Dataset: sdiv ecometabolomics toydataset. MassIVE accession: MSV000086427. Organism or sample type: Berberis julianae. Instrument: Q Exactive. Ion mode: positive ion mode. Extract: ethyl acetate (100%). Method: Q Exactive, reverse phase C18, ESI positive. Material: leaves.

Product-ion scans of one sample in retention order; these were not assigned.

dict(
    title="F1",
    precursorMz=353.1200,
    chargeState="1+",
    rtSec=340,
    peak_list=[(116.0529, 100), (172.1151, 97), (57.0707, 40), (88.0219, 32), (204.0873, 30), (59.9911, 24), (148.0247, 8), (55.0550, 5), (89.0422, 5), (72.0815, 3), (128.1429, 3), (163.0019, 3), (109.8496, 2), (257.8730, 2), (57.0469, 2)]
)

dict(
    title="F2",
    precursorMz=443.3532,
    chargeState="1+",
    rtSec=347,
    peak_list=[(443.3484, 100), (83.0864, 69), (69.0709, 33), (95.0863, 28), (107.0861, 28), (81.0708, 24), (425.3439, 24), (109.1018, 17), (55.0553, 17), (133.1015, 17), (93.0706, 16), (121.1016, 16), (97.1018, 15), (147.1171, 15), (119.0865, 15), (105.0702, 15), (407.3333, 13), (161.1329, 13)]
)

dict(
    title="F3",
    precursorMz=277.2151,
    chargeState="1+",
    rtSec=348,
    peak_list=[(277.2150, 100), (93.0702, 53), (79.0547, 44), (67.0549, 36), (81.0703, 35), (107.0855, 31), (121.1011, 30), (69.0706, 27), (135.1164, 25), (81.0339, 24), (95.0856, 21), (95.0493, 20), (151.1114, 19), (133.1009, 18), (119.0851, 14), (105.0700, 14), (149.1322, 13), (109.1011, 13)]
)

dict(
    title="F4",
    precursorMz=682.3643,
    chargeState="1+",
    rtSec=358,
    peak_list=[(682.3602, 100), (637.3031, 71), (581.2418, 53), (337.0229, 32), (525.1793, 26), (393.0868, 14), (83.0496, 11), (147.1162, 11), (57.0706, 10), (469.1122, 6), (239.0465, 3), (169.0758, 2), (95.0859, 2), (664.2329, 2), (245.9456, 2), (181.0255, 2), (194.9110, 2), (100.8522, 2)]
)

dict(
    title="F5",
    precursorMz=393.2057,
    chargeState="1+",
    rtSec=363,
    peak_list=[(265.1465, 100), (181.0528, 39), (116.9726, 33), (195.0683, 23), (167.0370, 21), (131.0005, 19), (157.0161, 19), (171.0318, 18), (209.0842, 17), (263.1306, 16), (348.3250, 13), (381.3314, 12), (185.0473, 12), (267.1618, 12), (153.0207, 11), (223.0993, 11), (143.0004, 7), (261.1149, 6)]
)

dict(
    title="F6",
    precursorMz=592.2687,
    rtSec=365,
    peak_list=[(592.2676, 100), (459.2173, 64), (533.2554, 43), (460.2232, 18), (519.2399, 13), (461.2338, 10), (433.2373, 5), (577.2398, 4), (492.2497, 3), (491.2417, 3), (103.9286, 3), (205.0577, 3), (89.0604, 2)]
)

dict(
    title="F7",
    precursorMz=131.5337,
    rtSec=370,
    peak_list=[(88.0049, 100), (97.0100, 55), (115.9643, 13), (116.9722, 5), (78.9995, 4), (106.0152, 3), (100.0146, 2), (87.0047, 1)]
)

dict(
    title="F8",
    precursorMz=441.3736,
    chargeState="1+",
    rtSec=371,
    peak_list=[(191.1795, 100), (95.0861, 81), (81.0706, 64), (107.0860, 59), (119.0858, 58), (121.1015, 55), (109.1019, 52), (147.1169, 42), (93.0707, 41), (135.1172, 34), (175.1482, 34), (105.0703, 31), (165.0909, 27), (203.1795, 27), (123.1172, 26), (161.1329, 24), (133.1015, 24), (159.1171, 21)]
)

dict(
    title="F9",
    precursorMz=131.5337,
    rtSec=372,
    peak_list=[(88.0048, 100), (97.0100, 55), (115.9643, 12), (116.9722, 4), (78.9995, 4), (106.0152, 3), (100.0147, 2), (87.0045, 1)]
)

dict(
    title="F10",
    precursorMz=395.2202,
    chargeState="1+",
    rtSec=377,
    peak_list=[(331.1779, 100), (174.9902, 81), (189.0057, 74), (349.1881, 61), (116.9723, 55), (313.1666, 44), (173.0106, 39), (131.0005, 35), (116.9848, 32), (177.0048, 30), (354.1936, 25), (158.9952, 23), (372.2057, 21), (143.0003, 20), (145.0159, 19), (157.0159, 15), (187.0263, 9), (203.0212, 9)]
)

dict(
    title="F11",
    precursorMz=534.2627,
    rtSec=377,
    peak_list=[(534.2616, 100), (461.2335, 34), (433.2390, 28), (447.2149, 8), (519.2388, 6), (446.2073, 3), (475.2440, 2), (419.2236, 2), (418.2159, 2), (460.2233, 1), (506.2580, 1), (491.2443, 1), (462.2780, 1), (434.2453, 1), (432.1868, 1)]
)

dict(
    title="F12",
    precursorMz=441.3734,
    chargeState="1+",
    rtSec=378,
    peak_list=[(83.0863, 100), (95.0861, 74), (109.1016, 61), (81.0706, 55), (121.1012, 52), (107.0860, 47), (69.0708, 42), (93.0704, 35), (133.1010, 31), (135.1172, 30), (373.2688, 30), (161.1325, 29), (119.0858, 29), (97.1016, 29), (105.0704, 28), (191.1792, 28), (423.3246, 27), (147.1167, 26)]
)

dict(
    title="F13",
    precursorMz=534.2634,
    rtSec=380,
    peak_list=[(534.2616, 100), (461.2335, 51), (433.2393, 26), (447.2155, 13), (519.2407, 10), (446.2085, 3), (434.2472, 3), (418.2155, 1), (506.2615, 1), (432.1924, 1), (419.2222, 1), (433.1817, 1), (278.9039, 1), (462.2364, 1), (491.2523, 1), (108.9020, 1), (346.7496, 1), (378.0545, 1)]
)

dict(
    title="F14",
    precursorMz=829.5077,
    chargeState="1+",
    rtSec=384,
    peak_list=[(829.5057, 100), (811.4909, 20), (662.3961, 18), (702.4247, 13), (381.3660, 12), (381.3228, 12), (703.4048, 8), (519.2896, 7), (743.4322, 6), (783.4631, 6), (223.0900, 5), (591.3204, 5), (578.2984, 4), (381.4195, 4), (385.1803, 4), (655.8439, 3), (243.0868, 3), (293.2493, 3)]
)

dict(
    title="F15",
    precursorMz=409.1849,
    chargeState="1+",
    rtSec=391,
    peak_list=[(172.1160, 100), (116.0535, 63), (57.0710, 47), (59.9914, 19), (204.0882, 18), (55.0554, 5), (89.0428, 5), (71.0867, 2), (128.1440, 2), (165.0914, 2), (151.0760, 1), (130.0688, 1), (85.1019, 1), (148.0255, 1)]
)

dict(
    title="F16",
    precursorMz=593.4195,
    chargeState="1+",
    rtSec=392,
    peak_list=[(317.2094, 100), (299.1992, 14), (593.4139, 13), (381.2920, 6), (381.3350, 3), (79.0553, 2), (381.3985, 2), (550.6800, 2), (401.8837, 1), (136.1251, 1), (78.9191, 1), (71.9150, 1), (51.0198, 1)]
)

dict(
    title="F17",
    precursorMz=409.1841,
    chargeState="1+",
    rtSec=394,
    peak_list=[(172.1157, 100), (116.0534, 52), (57.0709, 40), (59.9913, 17), (204.0878, 15), (89.0427, 4), (55.0553, 4), (128.1438, 3)]
)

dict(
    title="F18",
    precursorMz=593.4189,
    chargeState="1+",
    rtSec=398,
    peak_list=[(317.2088, 100), (299.1976, 12), (441.2802, 7), (93.9990, 5)]
)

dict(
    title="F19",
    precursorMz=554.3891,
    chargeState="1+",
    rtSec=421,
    peak_list=[(215.0376, 100), (232.0642, 70), (554.3886, 31), (136.0522, 14), (232.0409, 2), (545.8463, 1), (241.0072, 1), (260.1041, 1), (112.0590, 1), (57.0710, 1), (95.0947, 1)]
)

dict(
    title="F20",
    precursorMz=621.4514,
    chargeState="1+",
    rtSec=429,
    peak_list=[(317.2094, 100), (621.4463, 43), (299.2003, 14), (578.9294, 10), (276.0447, 10), (404.3446, 9), (207.2111, 8), (563.0986, 8), (264.1820, 8), (164.0653, 7), (187.0663, 7), (54.0438, 6)]
)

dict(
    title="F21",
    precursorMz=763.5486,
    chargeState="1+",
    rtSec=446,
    peak_list=[(763.5489, 100), (147.0421, 23), (318.1801, 21), (381.2988, 13), (381.3429, 7), (381.2559, 4), (398.7435, 3), (317.1706, 3), (381.1861, 3), (115.1176, 3)]
)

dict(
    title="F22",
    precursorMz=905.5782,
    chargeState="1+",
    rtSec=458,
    peak_list=[(905.5775, 100), (567.2598, 55), (627.2806, 54), (626.2726, 21), (507.2410, 8), (493.2220, 8), (494.2335, 7), (595.2575, 6), (449.2006, 4), (535.2319, 4), (566.2483, 4), (495.2410, 2), (435.2164, 2), (553.2441, 2), (420.7090, 1), (568.2629, 1), (476.2183, 1), (124.9358, 1)]
)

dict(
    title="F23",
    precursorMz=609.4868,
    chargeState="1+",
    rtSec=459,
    peak_list=[(165.0908, 100), (111.0443, 21), (181.1218, 12), (217.1227, 9), (203.1065, 7), (163.1112, 6), (429.3736, 6), (609.4848, 6), (125.0594, 5), (137.0958, 4), (145.1007, 4), (205.1221, 4), (381.2927, 4), (381.3373, 4), (107.0855, 4), (135.0808, 4), (177.0898, 4), (57.0706, 4)]
)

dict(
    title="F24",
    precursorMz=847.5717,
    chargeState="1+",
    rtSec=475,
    peak_list=[(847.5706, 100), (569.2750, 86), (568.2672, 26), (509.2534, 15), (537.2458, 15), (381.3295, 11), (381.3735, 10), (538.2556, 6), (541.2867, 4), (435.2149, 4), (98.9039, 3), (69.0701, 3), (85.9877, 3), (120.9446, 3), (110.0642, 3)]
)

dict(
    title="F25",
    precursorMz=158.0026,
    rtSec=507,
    peak_list=[(125.0027, 100), (106.9923, 45), (97.0081, 31), (78.9978, 15), (79.0219, 3), (111.9686, 3), (63.0029, 2), (80.0252, 2), (148.0186, 2), (158.0026, 2), (129.9792, 1), (58.0659, 1), (60.9873, 1)]
)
